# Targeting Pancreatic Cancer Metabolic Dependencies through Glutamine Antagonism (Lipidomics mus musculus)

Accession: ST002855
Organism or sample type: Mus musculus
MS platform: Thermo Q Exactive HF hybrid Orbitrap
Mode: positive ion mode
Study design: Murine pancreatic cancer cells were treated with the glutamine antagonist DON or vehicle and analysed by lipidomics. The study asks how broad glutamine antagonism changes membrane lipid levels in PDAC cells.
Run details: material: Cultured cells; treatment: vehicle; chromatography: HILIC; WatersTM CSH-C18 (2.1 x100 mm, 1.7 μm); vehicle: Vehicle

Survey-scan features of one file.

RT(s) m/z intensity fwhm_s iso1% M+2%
10 354.2486 2.1e5 7 - -
10 466.2276 1.9e5 7 10 -
10 365.2660 1.7e5 9 22 -
10 501.2437 1.5e5 5 - -
10 444.3171 1.5e5 19 - -
10 394.3467 1.1e5 38 40 -
10 435.2954 9.5e4 18 26 -
10 430.2650 7.9e4 9 - -
10 400.2540 6.3e4 7 - -
10 699.2557 6.2e4 10 - -
10 356.2277 6.1e4 9 - -
10 1421.9749 5.8e4 6 - -
10 392.2874 5.6e4 7 - -
10 700.2529 5.6e4 10 - -
10 1621.9635 5.3e4 11 - -
10 428.2855 4.7e4 7 - -
10 454.3276 4.7e4 23 - -
10 444.3081 3.3e4 13 - -
10 448.3510 3.3e4 29 - -
10 393.2116 3.1e4 6 - -
10 415.2118 3.0e4 52 - -
10 455.3124 2.7e4 15 - -
10 352.2483 2.5e4 6 - -
10 413.3623 2.4e4 18 - -
10 477.3685 2.3e4 31 - -
10 774.2723 2.0e4 10 - -
10 546.5454 1.8e4 18 - -
10 359.1697 1.8e4 18 - -
11 454.2642 2.2e5 10 23 -
11 402.2697 1.7e5 9 24 -
11 486.3270 1.5e5 17 27 -
11 494.2591 1.4e5 6 - -
11 489.1495 1.3e5 4 - -
11 386.2382 1.3e5 7 12 -
11 666.3332 1.2e5 7 33 -
11 431.1916 1.1e5 6 - -
11 498.2909 8.5e4 6 - -
11 506.2959 8.4e4 9 23 -
11 486.1914 7.0e4 4 - -
11 465.2437 7.0e4 6 - -
11 508.2386 6.6e4 7 - -
11 353.1858 5.7e4 6 - -
11 508.2749 4.7e4 9 - -
11 446.2964 4.3e4 7 - -
11 1721.9567 3.9e4 7 - -
11 530.3536 3.2e4 11 - -
11 417.3000 3.0e4 9 - -
11 368.2277 2.6e4 6 - -
11 395.3879 2.5e4 7 - -
11 482.4052 2.5e4 9 - -
11 1321.9827 2.2e4 7 - -
11 400.2803 2.2e4 10 - -
11 414.2696 2.0e4 10 - -
11 1821.9510 2.0e4 15 - -
11 356.1911 1.9e4 11 - -
11 412.2539 1.7e4 13 - -
11 368.3157 1.5e4 13 - -
13 492.2794 2.2e5 7 21 -
13 520.3117 1.8e5 16 30 -
13 352.3209 1.2e5 23 29 -
13 354.3364 6.0e4 10 35 -
13 1521.9692 5.2e4 10 - -
13 488.3425 4.2e4 9 - -
13 366.3728 3.6e4 9 - -
13 351.3255 2.5e4 9 - -
13 846.2926 2.0e4 9 - -
13 847.2935 1.8e4 14 - -
14 534.3273 1.0e5 16 30 -
14 401.3534 3.7e4 27 - -
14 532.5299 2.5e4 19 - -
14 551.2174 2.2e4 13 - -
14 406.3031 2.0e4 29 - -
14 701.2530 1.9e4 18 - -
14 422.3325 1.7e4 22 - -
14 361.3141 1.6e4 29 - -
14 353.0984 1.3e4 15 - -
16 576.3413 2.2e4 18 - -
17 384.2228 6.0e4 61 - -
17 515.4130 3.3e4 30 - -
17 428.2495 2.0e4 58 - -
17 559.9488 1.8e4 28 - -
17 367.2158 1.6e4 14 - -
18 421.3290 5.7e4 22 - -
18 450.4086 3.1e4 15 - -
18 576.5559 1.8e4 23 - -
19 593.3087 2.0e4 28 - -
19 385.3463 1.9e4 17 - -
19 383.2639 1.6e4 13 - -
21 562.5405 1.7e4 26 - -
22 413.2663 1.4e4 40 - -
25 493.3485 3.2e4 50 - -
25 540.3167 1.6e4 20 - -
30 361.2347 2.6e4 24 - -
33 473.2648 2.5e4 55 - -
41 399.1781 2.1e4 28 - -
42 399.2507 4.2e4 5 - -
42 387.3215 3.3e4 5 - -
42 450.0612 1.7e4 41 - -
42 448.3273 1.5e4 5 - -
46 411.0937 6.3e4 5 21 -
